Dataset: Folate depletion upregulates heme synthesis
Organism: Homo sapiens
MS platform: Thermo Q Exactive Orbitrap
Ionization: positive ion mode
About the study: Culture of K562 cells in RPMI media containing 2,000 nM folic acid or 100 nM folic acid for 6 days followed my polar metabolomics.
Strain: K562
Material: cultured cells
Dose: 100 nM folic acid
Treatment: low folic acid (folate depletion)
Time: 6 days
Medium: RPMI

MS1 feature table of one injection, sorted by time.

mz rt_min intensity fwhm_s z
282.109 5.17 1.6e5 24 -
267.048 5.17 1.5e5 20 -
228.098 5.17 1.5e5 33 -
430.120 5.17 1.4e5 17 -
195.029 5.17 1.3e5 13 -
234.061 5.17 1.1e5 11 -
364.088 5.17 1.1e5 15 -
313.176 5.17 1.1e5 9 -
214.180 5.17 1.1e5 20 -
341.098 5.17 1.0e5 15 -
286.104 5.17 9.9e4 15 -
252.072 5.20 1.4e6 37 -
319.114 5.20 5.2e5 26 -
297.129 5.20 2.6e5 35 -
330.060 5.20 1.5e5 13 -
310.113 5.20 1.3e5 15 -
155.107 5.20 1.2e5 28 -
180.030 5.20 1.0e5 9 -
139.123 5.24 1.9e5 80 -
285.108 5.24 1.2e5 54 -
226.119 5.28 9.5e5 24 1
184.072 5.28 8.4e5 28 -
137.071 5.28 5.9e5 19 -
174.090 5.28 5.3e5 15 -
173.084 5.28 5.3e5 13 -
232.082 5.28 5.1e5 24 -
152.071 5.28 3.8e5 15 -
188.092 5.28 2.6e5 30 -
173.082 5.28 2.4e5 13 -
269.077 5.28 2.4e5 63 -
200.165 5.28 2.4e5 93 -
95.061 5.28 2.3e5 28 -
374.109 5.28 2.2e5 28 -
213.040 5.28 1.9e5 22 -
163.133 5.28 1.6e5 91 -
284.077 5.28 1.6e5 28 -
251.000 5.28 1.6e5 28 -
228.232 5.28 1.5e5 93 -
123.041 5.28 1.5e5 11 -
108.068 5.28 1.3e5 11 -
417.067 5.28 1.3e5 11 -
200.176 5.28 1.3e5 13 -
223.083 5.31 9.9e5 26 -
218.066 5.31 9.5e5 22 -
166.050 5.31 6.9e5 56 -
113.035 5.31 6.5e5 17 -
202.071 5.31 5.7e5 22 -
250.092 5.31 5.2e5 45 -
173.086 5.31 5.0e5 9 -
140.082 5.31 3.0e5 28 -
250.140 5.31 2.7e5 13 -
231.050 5.31 2.6e5 19 -
217.097 5.31 2.2e5 22 -
199.089 5.31 2.1e5 13 -
234.185 5.31 1.3e5 85 -
316.103 5.31 1.3e5 15 -
316.067 5.31 1.2e5 9 -
203.184 5.31 1.0e5 15 -
248.077 5.35 8.6e5 26 -
217.118 5.35 5.2e5 56 -
199.181 5.35 3.0e5 389 -
173.100 5.35 3.0e5 15 -
336.093 5.35 2.5e5 78 -
129.061 5.35 1.5e5 9 -
191.041 5.35 1.3e5 13 -
243.062 5.35 1.2e5 32 -
144.066 5.38 1.4e6 17 -
83.061 5.38 6.8e5 15 -
336.177 5.38 4.3e5 13 -
112.053 5.38 3.9e5 11 -
488.141 5.38 3.8e5 19 -
111.060 5.38 3.6e5 13 -
142.050 5.38 3.5e5 93 -
82.053 5.38 2.9e5 15 -
173.101 5.38 2.9e5 9 -
304.150 5.38 2.5e5 15 -
111.059 5.38 2.2e5 13 -
390.176 5.38 2.1e5 15 -
155.062 5.38 2.0e5 13 -
175.072 5.38 1.9e5 19 -
279.060 5.38 1.2e5 28 -
455.188 5.38 1.2e5 9 -
151.048 5.38 1.1e5 9 -
199.035 5.38 9.8e4 24 -
92.110 5.42 1.2e6 15 -
132.107 5.42 5.3e5 13 -
288.072 5.42 5.1e5 22 -
493.167 5.42 4.4e5 19 -
256.093 5.42 3.8e5 102 -
132.098 5.42 3.7e5 13 -
346.075 5.42 3.5e5 46 -
213.051 5.42 3.0e5 41 -
252.108 5.42 2.5e5 35 -
243.171 5.42 2.0e5 15 -
88.039 5.42 1.9e5 35 -
383.072 5.42 1.9e5 24 -
209.092 5.42 1.8e5 13 -
130.063 5.42 1.7e5 11 -
346.054 5.42 1.4e5 13 -
548.162 5.42 1.1e5 9 -
181.061 5.42 1.1e5 9 -
330.080 5.46 1.0e6 32 -
306.082 5.46 9.2e5 50 -
172.061 5.46 4.9e5 52 -
193.090 5.46 3.2e5 26 -
383.166 5.46 3.2e5 17 -
189.087 5.46 3.0e5 74 -
233.040 5.46 2.3e5 17 -
133.099 5.46 2.1e5 17 -
86.099 5.46 2.1e5 11 -
210.040 5.46 1.9e5 50 -
138.116 5.46 1.7e5 11 -
444.150 5.46 1.6e5 11 -
232.129 5.46 1.5e5 9 -
209.154 5.46 1.4e5 28 -
425.301 5.46 1.3e5 17 -
315.082 5.46 1.2e5 24 -
132.107 5.49 3.5e5 17 -
276.156 5.49 3.2e5 9 -
154.061 5.49 2.3e5 19 -
101.035 5.49 2.1e5 13 -
257.113 5.49 2.1e5 35 -
221.092 5.49 1.7e5 22 -
194.066 5.49 1.7e5 13 -
296.044 5.49 1.6e5 35 -
746.606 5.49 1.4e5 26 -
213.124 5.49 1.3e5 28 -
214.119 5.49 1.2e5 24 -
433.332 5.49 1.1e5 24 -
259.103 5.53 9.3e5 17 -
154.050 5.53 7.5e5 26 -
276.072 5.53 5.9e5 52 -
230.114 5.53 4.3e5 19 -
145.061 5.53 3.4e5 15 -
333.093 5.53 2.7e5 48 -
227.067 5.53 2.1e5 97 -
86.060 5.53 1.8e5 48 -
288.108 5.53 1.7e5 22 -
281.086 5.53 1.4e5 9 -
127.062 5.53 1.4e5 11 -
167.043 5.53 1.3e5 13 -
214.180 5.53 1.3e5 65 -
221.999 5.53 1.2e5 28 -
100.039 5.53 1.2e5 46 -
98.024 5.53 1.2e5 11 -
146.081 5.53 1.1e5 13 -
783.572 5.53 1.1e5 30 -
114.055 5.56 3.1e5 22 -
313.066 5.56 1.7e5 41 -
99.055 5.56 1.1e5 15 -
276.127 5.56 1.1e5 11 -
126.019 5.60 1.1e6 61 -
226.082 5.60 1.7e5 37 -
197.045 5.60 1.2e5 15 -
205.090 5.60 1.1e5 11 -
313.056 5.60 9.9e4 19 -
204.123 5.64 1.1e6 15 1
140.034 5.64 4.4e5 48 -
288.119 5.64 4.3e5 20 -
138.019 5.64 2.9e5 35 -
220.113 5.64 2.2e5 43 -
166.014 5.64 1.6e5 30 -
304.139 5.64 1.5e5 17 -
189.051 5.64 1.5e5 11 -
663.455 5.64 1.4e5 24 -
408.114 5.64 1.4e5 28 -
225.087 5.64 1.1e5 24 -
244.093 5.64 1.1e5 15 -
314.087 5.64 1.0e5 11 -
195.123 5.64 9.9e4 11 -
190.071 5.67 1.2e6 26 1
225.051 5.67 3.4e5 37 -
137.024 5.67 1.8e5 15 -
236.023 5.67 1.6e5 37 -
582.131 5.67 1.2e5 15 -
198.076 5.67 1.1e5 26 -
150.055 5.67 1.1e5 20 -
136.062 5.67 1.0e5 26 -
202.035 5.71 1.3e6 30 -
168.066 5.71 4.0e5 20 -
113.023 5.71 2.7e5 37 -
240.142 5.71 1.9e5 156 -
261.121 5.71 1.1e5 20 -
114.019 5.71 1.1e5 19 -
156.066 5.71 1.1e5 17 -
130.050 5.75 1.3e6 19 -
221.077 5.75 7.0e5 15 -
116.071 5.75 5.5e5 19 -
163.080 5.75 5.1e5 17 -
103.050 5.75 4.2e5 15 -
300.120 5.75 2.0e5 20 -
280.103 5.75 1.4e5 19 -
312.092 5.75 1.0e5 15 -
205.082 5.78 5.3e5 19 -
145.050 5.78 4.6e5 19 -
258.109 5.78 4.2e5 22 -
296.124 5.78 2.4e5 26 -
226.180 5.78 2.3e5 143 -
239.991 5.78 1.7e5 37 -
343.076 5.78 1.6e5 17 -
250.140 5.78 1.3e5 15 -
224.017 5.82 1.5e6 37 1
211.072 5.82 8.7e5 32 1
132.107 5.82 3.3e5 15 -
336.177 5.82 3.0e5 15 -
124.040 5.82 1.9e5 69 -
186.088 5.82 1.6e5 17 -
172.116 5.82 1.4e5 63 -
236.065 5.82 9.9e4 9 -
261.973 5.82 9.8e4 24 -
155.082 5.85 1.3e6 17 1
245.999 5.85 8.1e5 37 -
367.086 5.85 6.4e5 11 -
370.234 5.85 5.0e5 20 -
211.012 5.85 4.5e5 15 -
132.097 5.85 3.6e5 11 -
89.107 5.85 2.5e5 54 -
203.067 5.85 2.1e5 24 -
444.150 5.85 1.9e5 17 -
350.108 5.85 1.9e5 33 -
390.176 5.85 1.5e5 15 -
311.168 5.85 1.4e5 11 -
258.098 5.85 1.3e5 91 -
279.159 5.85 1.2e5 26 -
87.094 5.85 1.2e5 9 -
114.066 5.85 1.1e5 57 -
263.077 5.85 1.1e5 24 -
469.008 5.85 1.1e5 20 -
158.165 5.89 1.5e6 24 1
92.110 5.89 1.1e6 17 -
176.092 5.89 1.0e6 17 -
130.159 5.89 6.4e5 28 -
190.083 5.89 5.8e5 20 -
219.061 5.89 3.5e5 22 -
86.099 5.89 2.2e5 13 -
133.099 5.89 1.8e5 15 -
137.046 5.89 1.5e5 9 -
138.116 5.89 1.4e5 11 -
353.192 5.89 1.4e5 15 -
334.161 5.89 1.3e5 13 -
289.140 5.89 1.1e5 28 -
140.082 5.93 2.9e5 24 -
86.098 5.93 2.6e5 15 -
425.301 5.93 1.9e5 17 -
132.109 5.93 1.4e5 9 -
180.087 5.93 1.4e5 39 -
179.107 5.93 1.3e5 74 -
759.572 5.93 1.3e5 11 -
210.197 5.93 1.3e5 61 -
159.117 5.93 1.2e5 63 -
215.067 5.96 7.0e5 22 -
118.082 5.96 1.7e5 15 -
273.080 5.96 1.6e5 28 -
245.113 6.00 4.6e5 24 -
122.072 6.00 2.4e5 20 -
194.093 6.00 1.2e5 17 -
264.108 6.00 1.2e5 20 -
272.077 6.03 9.6e5 35 -
312.069 6.03 2.4e5 28 -
200.103 6.03 1.6e5 39 -
321.129 6.03 1.6e5 22 -
261.121 6.03 1.2e5 39 -
304.140 6.03 1.1e5 31 -
315.156 6.03 1.0e5 11 -
231.061 6.07 2.4e5 20 -
174.080 6.07 2.2e5 35 -
303.119 6.07 9.8e4 39 -
239.066 6.11 3.9e5 72 -
195.077 6.11 2.7e5 24 -
281.134 6.11 2.6e5 24 -
339.117 6.11 1.9e5 17 -
276.119 6.11 1.7e5 17 -
131.082 6.11 1.6e5 39 -
299.124 6.11 1.5e5 37 -
169.134 6.11 1.0e5 57 -
213.087 6.14 1.4e6 24 -
246.097 6.14 4.1e5 24 -
339.264 6.14 3.6e5 41 -
146.060 6.14 3.2e5 20 -
159.092 6.14 2.1e5 20 -
337.077 6.14 1.9e5 54 -
118.065 6.14 1.4e5 20 -
146.981 6.14 1.4e5 67 -
311.086 6.14 1.3e5 20 -
136.062 6.14 1.3e5 26 -
377.146 6.14 1.3e5 11 -
113.035 6.14 1.1e5 17 -
98.024 6.14 1.1e5 28 -
199.108 6.18 9.6e5 20 -
216.134 6.18 7.7e5 20 -
322.107 6.18 4.1e5 13 -
227.079 6.18 4.0e5 17 -
158.081 6.18 2.3e5 59 -
269.054 6.18 2.3e5 20 -
144.081 6.18 1.9e5 15 -
183.040 6.18 1.7e5 48 -
186.096 6.18 1.5e5 28 -
425.129 6.18 1.4e5 13 -
852.180 6.18 1.3e5 15 -
249.061 6.18 1.2e5 17 -
275.124 6.22 1.1e6 26 1
207.077 6.22 8.6e5 17 -
156.072 6.22 8.0e5 20 -
243.053 6.22 2.3e5 15 -
292.114 6.22 2.1e5 15 -
203.093 6.22 1.8e5 17 -
204.100 6.22 1.6e5 13 -
203.112 6.22 1.5e5 11 -
420.333 6.22 1.4e5 54 -
104.053 6.25 1.2e6 17 -
138.049 6.25 3.4e5 17 -
158.093 6.25 2.2e5 20 -
167.045 6.25 1.8e5 41 -
229.099 6.25 1.8e5 15 -
307.077 6.25 1.6e5 15 -
128.071 6.25 1.4e5 31 -
283.140 6.25 1.3e5 20 -
194.023 6.25 9.9e4 17 -
201.051 6.29 9.5e5 48 1
125.071 6.29 8.6e5 30 -
234.077 6.29 4.5e5 117 -
274.090 6.29 3.2e5 22 -
144.982 6.29 3.1e5 154 -
364.124 6.29 1.8e5 39 -
123.041 6.29 1.8e5 65 -
369.080 6.29 1.5e5 22 -
172.072 6.29 1.5e5 13 -
216.087 6.29 1.4e5 28 -
216.098 6.29 1.2e5 17 -
97.992 6.29 1.2e5 44 -
142.098 6.33 4.6e5 20 -
250.051 6.33 2.7e5 31 -
72.081 6.33 2.6e5 80 -
189.179 6.33 1.3e5 35 -
232.118 6.33 1.2e5 24 -
117.070 6.33 1.1e5 33 -
107.061 6.33 1.1e5 11 -
211.181 6.33 1.0e5 35 -
156.077 6.36 2.9e5 72 -
206.054 6.36 1.3e5 13 -
124.087 6.40 1.3e6 33 1
335.106 6.40 1.1e6 28 1
113.071 6.40 1.0e6 11 -
168.077 6.40 6.3e5 28 -
222.097 6.40 4.6e5 37 -
129.139 6.40 4.2e5 61 -
182.191 6.40 2.5e5 26 -
138.076 6.40 2.3e5 41 -
128.954 6.40 1.9e5 26 -
103.058 6.40 1.5e5 37 -
195.123 6.40 1.2e5 39 -
687.216 6.40 1.1e5 13 -
95.060 6.40 1.1e5 22 -
121.069 6.40 1.1e5 22 -
217.082 6.43 1.1e6 22 1
198.088 6.43 4.3e5 24 -
199.119 6.43 4.0e5 15 -
358.114 6.43 3.3e5 37 -
138.055 6.43 2.7e5 24 -
270.218 6.43 1.5e5 37 -
313.056 6.43 1.3e5 39 -
155.057 6.43 1.3e5 11 -
130.061 6.47 1.8e5 11 -
147.169 6.47 1.7e5 33 -
112.112 6.47 1.3e5 37 -
178.123 6.47 1.2e5 57 -
236.077 6.51 2.5e5 19 -
140.002 6.51 2.3e5 22 -
601.336 6.51 1.9e5 15 -
124.025 6.51 1.8e5 20 -
253.139 6.51 1.8e5 9 -
331.150 6.51 1.8e5 11 -
181.029 6.51 1.2e5 20 -
326.108 6.51 1.2e5 15 -
370.077 6.54 1.3e6 11 -
123.055 6.54 1.2e6 15 -
329.098 6.54 6.3e5 11 -
310.113 6.54 5.3e5 13 -
233.059 6.54 5.1e5 11 -
256.082 6.54 4.2e5 9 -
84.045 6.54 3.9e5 15 -
392.059 6.54 3.7e5 9 -
255.109 6.54 3.0e5 7 -
446.134 6.54 2.5e5 11 -
165.051 6.54 2.5e5 24 -
214.119 6.54 2.4e5 35 -
309.048 6.54 2.4e5 11 -
213.051 6.54 2.4e5 9 -
282.120 6.54 2.4e5 17 -
270.109 6.54 2.3e5 22 -
415.135 6.54 2.0e5 9 -
160.061 6.54 1.8e5 35 -
119.086 6.54 1.7e5 44 -
172.024 6.58 1.5e6 9 -
293.074 6.58 1.3e6 11 -
153.030 6.58 1.3e6 9 -
303.082 6.58 1.2e6 13 -
188.056 6.58 1.1e6 13 -
200.056 6.58 8.2e5 13 -
164.092 6.58 8.0e5 9 -
